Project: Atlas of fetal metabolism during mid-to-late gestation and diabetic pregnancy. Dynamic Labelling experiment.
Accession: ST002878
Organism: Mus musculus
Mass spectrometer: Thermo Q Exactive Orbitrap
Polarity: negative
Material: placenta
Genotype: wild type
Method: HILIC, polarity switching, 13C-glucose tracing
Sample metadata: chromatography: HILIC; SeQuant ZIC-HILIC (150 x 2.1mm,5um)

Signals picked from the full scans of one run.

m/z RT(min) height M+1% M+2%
436.8419 13.87 9.6e3 - -
481.9838 13.87 9.5e3 - -
318.0249 13.87 8.7e3 - -
144.9738 13.92 5.4e4 - -
184.9658 13.92 3.5e4 - -
210.0791 13.92 1.8e4 - -
166.9558 13.92 1.6e4 - -
282.9098 13.92 1.6e4 - -
272.9206 13.92 1.4e4 - -
222.9254 13.92 1.2e4 - -
293.8975 13.92 1.2e4 - -
253.9049 13.92 1.1e4 - -
211.1073 13.92 1.0e4 - -
236.9201 13.92 9.7e3 - -
110.0425 13.92 9.4e3 - -
262.9182 13.92 8.8e3 - -
193.0711 13.92 7.7e3 - -
299.2578 13.92 7.2e3 - -
400.8660 13.98 5.8e4 - -
171.9588 13.98 4.0e4 - -
209.0892 13.98 2.5e4 - -
440.8582 13.98 2.1e4 - -
416.8403 13.98 2.1e4 - -
258.9021 13.98 1.3e4 - -
109.9404 13.98 1.2e4 - -
506.8292 13.98 1.1e4 - -
220.9171 13.98 1.1e4 - -
439.9653 13.98 9.8e3 - -
124.9898 13.98 9.4e3 - -
174.0657 13.98 9.3e3 - -
176.0450 13.98 8.2e3 - -
155.0810 13.98 7.9e3 - -
116.9325 13.98 7.6e3 - -
215.0913 13.98 7.1e3 - -
156.9536 14.04 2.9e4 - -
339.1982 14.04 2.7e4 - -
125.0228 14.04 6.3e3 - -
212.0922 14.04 6.1e3 - -
204.9118 14.10 9.8e4 - -
186.1120 14.10 1.5e4 - -
135.0282 14.10 9.3e3 - -
359.8900 14.10 8.7e3 - -
176.9277 14.10 7.9e3 - -
326.8500 14.10 7.5e3 - -
184.0605 14.10 7.2e3 - -
116.9228 14.10 7.2e3 - -
321.8938 14.10 6.9e3 - -
280.9017 14.15 3.3e4 - -
194.9384 14.15 3.1e4 - -
370.8705 14.15 1.3e4 - -
250.0354 14.15 1.0e4 - -
433.9471 14.15 9.8e3 - -
297.9159 14.15 7.3e3 - -
253.9258 14.15 7.0e3 - -
377.9811 14.21 6.3e4 - -
350.8685 14.21 3.4e4 - -
184.9364 14.21 7.6e3 - -
260.8788 14.21 6.8e3 - -
327.9836 14.26 1.2e4 - -
358.8788 14.26 1.2e4 - -
286.9238 14.26 7.8e3 - -
478.8068 14.32 8.4e3 - -
280.8810 14.32 7.9e3 - -
201.0866 14.37 1.4e4 - -
347.9859 14.37 9.6e3 - -
244.1652 14.43 4.1e4 - -
483.9448 14.43 2.2e4 - -
214.1183 14.43 8.9e3 - -
209.1005 14.49 1.2e5 8 -
355.0570 14.49 2.3e4 - -
421.0288 14.49 2.0e4 - -
188.1157 14.49 1.3e4 - -
461.0211 14.49 8.5e3 - -
368.8819 14.49 8.3e3 - -
136.9349 14.49 7.9e3 - -
155.0809 14.49 7.8e3 - -
274.9241 14.49 7.6e3 - -
249.0932 14.54 4.6e4 - -
192.0738 14.54 4.6e4 - -
315.0647 14.54 4.3e4 - -
170.0919 14.54 4.1e4 - -
293.0831 14.54 1.2e4 - -
141.0541 14.54 8.6e3 - -
192.1015 14.54 6.5e3 - -
393.9548 14.60 1.3e4 - -
499.9189 14.60 7.9e3 - -
200.1722 14.60 7.7e3 - -
122.0343 14.66 3.0e4 - -
153.0289 14.66 8.7e3 - -
146.9643 14.66 8.0e3 - -
116.9325 14.66 7.9e3 - -
279.9054 14.71 9.7e3 - -
393.8606 14.71 8.7e3 - -
292.1906 14.71 8.7e3 - -
183.0658 14.71 6.7e3 - -
305.2142 14.77 8.5e3 - -
96.9958 14.77 7.7e3 - -
460.8430 14.82 1.4e4 - -
343.8689 14.82 1.4e4 - -
361.0024 14.82 1.0e4 - -
